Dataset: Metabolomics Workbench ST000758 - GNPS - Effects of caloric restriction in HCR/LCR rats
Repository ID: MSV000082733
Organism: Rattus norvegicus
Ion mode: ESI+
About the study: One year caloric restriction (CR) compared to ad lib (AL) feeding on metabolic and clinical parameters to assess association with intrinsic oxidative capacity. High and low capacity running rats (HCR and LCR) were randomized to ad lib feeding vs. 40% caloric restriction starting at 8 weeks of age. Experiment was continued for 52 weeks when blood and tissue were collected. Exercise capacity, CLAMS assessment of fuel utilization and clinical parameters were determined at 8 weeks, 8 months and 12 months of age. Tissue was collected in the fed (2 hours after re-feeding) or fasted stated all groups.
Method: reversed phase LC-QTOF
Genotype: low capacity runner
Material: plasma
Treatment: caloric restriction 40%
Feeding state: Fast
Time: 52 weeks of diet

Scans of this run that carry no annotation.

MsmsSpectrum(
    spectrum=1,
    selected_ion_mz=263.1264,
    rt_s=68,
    mz_array=[101.009, 143.055, 203.112, 203.078, 143.018, 161.067, 263.128, 82.998, 161.029, 119.019],
    intensity_array=[1000, 792, 673, 645, 526, 511, 457, 358, 275, 268]
)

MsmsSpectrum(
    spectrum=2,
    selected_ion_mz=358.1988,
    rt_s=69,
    mz_array=[341.096, 256.965, 173.131, 274.979, 358.203, 253.144, 229.043, 297.990, 341.229, 196.915],
    intensity_array=[1000, 319, 171, 149, 110, 86, 68, 64, 58, 58]
)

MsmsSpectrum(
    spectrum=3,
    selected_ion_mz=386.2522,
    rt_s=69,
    mz_array=[313.121, 215.144, 219.138, 281.174, 159.080, 369.178, 386.250, 173.132, 201.128, 351.212],
    intensity_array=[1000, 404, 346, 322, 254, 248, 200, 199, 191, 110]
)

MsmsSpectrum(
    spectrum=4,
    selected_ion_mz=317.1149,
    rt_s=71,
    mz_array=[317.117, 256.963, 300.263, 282.249, 274.976, 246.230, 264.238, 281.275, 236.241, 98.978],
    intensity_array=[1000, 563, 417, 310, 233, 163, 116, 91, 84, 80]
)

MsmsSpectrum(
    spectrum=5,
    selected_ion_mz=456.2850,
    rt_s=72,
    mz_array=[456.287, 156.137, 59.062, 88.113, 98.098, 397.192, 344.946, 398.250, 358.944, 263.129],
    intensity_array=[1000, 190, 110, 60, 32, 31, 29, 25, 24, 15]
)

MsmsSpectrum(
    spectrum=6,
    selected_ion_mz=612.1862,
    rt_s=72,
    mz_array=[595.163, 612.188, 539.100, 279.116, 335.174, 223.053, 483.032, 565.151, 271.205],
    intensity_array=[1000, 415, 205, 177, 116, 80, 63, 58, 32]
)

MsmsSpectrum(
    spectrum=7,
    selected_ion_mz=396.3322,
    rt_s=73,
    mz_array=[379.307, 149.023, 396.334, 379.209, 239.151, 249.077, 133.086, 261.149, 113.134, 121.027],
    intensity_array=[1000, 865, 580, 415, 296, 163, 141, 111, 107, 83]
)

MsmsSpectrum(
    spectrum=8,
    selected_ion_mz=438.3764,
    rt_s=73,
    mz_array=[438.377, 239.149, 378.126, 421.353, 133.085, 89.061, 421.334, 403.261, 280.055, 421.240],
    intensity_array=[1000, 977, 355, 339, 333, 244, 232, 210, 169, 134]
)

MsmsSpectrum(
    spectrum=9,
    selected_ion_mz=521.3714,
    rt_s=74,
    mz_array=[184.073, 185.076, 503.333, 125.000, 104.107],
    intensity_array=[1000, 274, 159, 42, 42]
)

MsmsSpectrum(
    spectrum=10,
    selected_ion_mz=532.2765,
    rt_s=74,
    mz_array=[532.281, 473.208, 104.109, 515.356, 184.071, 277.219, 303.216, 526.325, 86.097, 515.383],
    intensity_array=[1000, 167, 55, 54, 25, 21, 15, 14, 14, 14]
)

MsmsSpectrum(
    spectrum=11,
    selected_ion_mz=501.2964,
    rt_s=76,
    mz_array=[501.297, 59.063, 471.251, 119.083, 442.266, 374.971, 104.107],
    intensity_array=[1000, 349, 179, 48, 23, 21, 11]
)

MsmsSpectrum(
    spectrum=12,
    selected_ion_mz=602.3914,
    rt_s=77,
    mz_array=[544.339, 184.072, 602.395, 104.107, 526.328],
    intensity_array=[1000, 142, 80, 57, 52]
)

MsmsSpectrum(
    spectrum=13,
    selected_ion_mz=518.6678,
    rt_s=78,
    mz_array=[184.074, 469.250, 104.113, 469.271, 455.170, 516.303, 89.060, 88.114, 501.251, 119.092],
    intensity_array=[1000, 456, 369, 326, 193, 137, 114, 113, 67, 66]
)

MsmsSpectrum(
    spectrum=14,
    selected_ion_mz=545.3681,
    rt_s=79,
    mz_array=[184.073, 527.332, 185.076, 104.107, 125.000, 105.111, 543.596, 86.098],
    intensity_array=[1000, 509, 276, 218, 57, 50, 48, 40]
)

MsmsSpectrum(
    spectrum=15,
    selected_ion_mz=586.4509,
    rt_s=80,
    mz_array=[586.451, 415.252, 569.414, 133.084, 177.111, 89.060, 371.240, 568.341, 327.202, 551.492],
    intensity_array=[1000, 205, 107, 70, 35, 30, 29, 24, 21, 16]
)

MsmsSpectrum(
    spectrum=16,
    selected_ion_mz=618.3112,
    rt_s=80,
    mz_array=[618.306, 558.286, 502.259, 104.107, 319.195, 455.187, 499.212, 506.736, 443.186, 473.195],
    intensity_array=[1000, 191, 86, 53, 50, 39, 31, 15, 14, 12]
)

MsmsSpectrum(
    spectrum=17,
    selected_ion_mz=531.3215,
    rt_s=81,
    mz_array=[531.325, 520.339, 502.328, 486.281, 483.250, 104.108, 184.071, 337.276, 303.217, 501.793],
    intensity_array=[1000, 254, 238, 99, 71, 66, 42, 28, 27, 26]
)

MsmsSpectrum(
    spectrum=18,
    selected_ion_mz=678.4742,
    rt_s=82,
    mz_array=[678.477, 618.308, 618.180, 661.450, 558.288, 617.184, 502.264, 184.074, 291.233],
    intensity_array=[1000, 765, 666, 132, 115, 99, 39, 39, 32]
)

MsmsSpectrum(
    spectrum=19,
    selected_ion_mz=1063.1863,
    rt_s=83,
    mz_array=[520.340, 544.339, 542.322, 1061.646, 184.073, 543.330, 502.330, 1059.731, 534.360, 104.108],
    intensity_array=[1000, 862, 149, 135, 123, 122, 105, 105, 86, 76]
)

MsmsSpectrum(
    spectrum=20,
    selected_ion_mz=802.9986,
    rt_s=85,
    mz_array=[802.993, 542.324, 520.348, 104.108, 502.336, 520.325, 184.072, 544.325, 544.349, 543.339],
    intensity_array=[1000, 137, 89, 66, 64, 53, 52, 45, 41, 33]
)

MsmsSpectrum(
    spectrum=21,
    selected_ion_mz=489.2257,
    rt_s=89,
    mz_array=[489.228, 59.063, 369.182, 416.213, 105.071, 119.084, 472.269, 454.334, 120.091, 281.142],
    intensity_array=[1000, 242, 179, 171, 161, 111, 86, 69, 44, 32]
)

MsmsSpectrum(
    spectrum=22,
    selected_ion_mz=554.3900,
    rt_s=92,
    mz_array=[496.340, 184.073, 554.392, 478.331],
    intensity_array=[1000, 206, 109, 57]
)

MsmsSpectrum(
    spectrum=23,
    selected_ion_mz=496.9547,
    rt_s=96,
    mz_array=[184.074, 478.331, 104.108, 479.333, 185.077, 125.000, 86.098, 313.274],
    intensity_array=[1000, 233, 217, 153, 114, 93, 59, 56]
)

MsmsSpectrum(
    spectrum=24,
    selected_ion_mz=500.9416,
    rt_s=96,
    mz_array=[184.074, 185.079, 187.081, 186.072, 444.268, 104.111, 499.347, 497.348, 127.002, 166.062],
    intensity_array=[1000, 480, 368, 367, 283, 240, 225, 150, 114, 43]
)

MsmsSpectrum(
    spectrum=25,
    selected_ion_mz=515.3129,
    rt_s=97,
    mz_array=[515.314, 478.329, 104.108, 485.778, 313.273, 431.189, 478.259, 162.946, 475.213, 240.098],
    intensity_array=[1000, 141, 109, 60, 42, 34, 30, 22, 21, 17]
)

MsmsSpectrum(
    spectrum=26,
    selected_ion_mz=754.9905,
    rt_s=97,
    mz_array=[754.989, 518.322, 496.340, 459.248, 184.073, 104.107, 478.327, 598.275, 701.362, 386.068],
    intensity_array=[1000, 333, 315, 72, 61, 54, 54, 34, 24, 22]
)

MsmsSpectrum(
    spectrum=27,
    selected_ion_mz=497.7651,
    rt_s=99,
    mz_array=[184.074, 479.333, 185.077, 104.108, 125.001, 105.112, 314.278, 495.753, 86.098, 420.259],
    intensity_array=[1000, 693, 466, 294, 118, 110, 107, 72, 70, 54]
)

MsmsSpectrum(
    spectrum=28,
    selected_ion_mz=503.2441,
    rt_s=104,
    mz_array=[444.279, 503.247, 443.273, 478.337, 184.074, 313.272, 161.018, 104.106, 406.355, 496.332],
    intensity_array=[1000, 405, 180, 112, 79, 74, 73, 68, 54, 46]
)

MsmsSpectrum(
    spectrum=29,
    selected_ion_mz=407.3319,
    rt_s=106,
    mz_array=[347.187, 407.337, 239.145, 224.061, 239.160, 89.057, 133.081, 282.057, 149.025],
    intensity_array=[1000, 281, 94, 74, 49, 47, 46, 42, 30]
)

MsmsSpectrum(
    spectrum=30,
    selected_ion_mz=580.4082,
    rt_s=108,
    mz_array=[522.356, 580.408, 184.073, 504.345],
    intensity_array=[1000, 125, 112, 59]
)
